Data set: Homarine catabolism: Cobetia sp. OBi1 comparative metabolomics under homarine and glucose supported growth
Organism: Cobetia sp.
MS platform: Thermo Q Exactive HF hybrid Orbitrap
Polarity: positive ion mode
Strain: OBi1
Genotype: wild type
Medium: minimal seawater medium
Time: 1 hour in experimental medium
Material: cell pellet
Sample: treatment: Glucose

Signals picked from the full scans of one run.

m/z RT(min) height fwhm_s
162.009 13.15 7.8e4 182
282.101 13.15 4.4e4 23
611.027 13.15 3.8e4 12
422.036 13.15 2.4e4 13
140.986 13.15 2.3e4 123
291.048 13.15 2.2e4 27
214.971 13.15 1.9e4 30
106.053 13.15 1.8e4 10
382.130 13.15 1.7e4 109
361.208 13.15 1.1e4 14
313.112 13.15 9.6e3 13
199.015 13.15 9.2e3 36
612.120 13.15 9.0e3 10
220.133 13.15 8.5e3 16
667.022 13.15 8.2e3 4
522.203 13.16 2.7e4 18
198.007 13.16 2.4e4 54
165.071 13.16 1.5e4 99
106.066 13.16 1.2e4 36
216.096 13.16 1.1e4 54
633.008 13.16 1.1e4 12
229.155 13.16 9.8e3 16
73.085 13.16 9.1e3 78
136.076 13.16 8.7e3 80
449.078 13.20 3.7e4 14
324.077 13.20 9.5e3 47
85.051 13.20 8.1e3 22
176.139 13.22 3.1e4 138
215.007 13.22 1.6e4 8
429.090 13.23 1.3e4 11
242.998 13.23 1.1e4 29
88.040 13.23 1.0e4 14
128.082 13.23 8.4e3 50
177.051 13.25 7.3e4 10
221.015 13.25 6.3e4 9
164.930 13.25 4.0e4 35
117.114 13.25 3.0e4 6
527.159 13.25 1.6e4 14
183.975 13.25 1.4e4 37
300.892 13.25 1.3e4 17
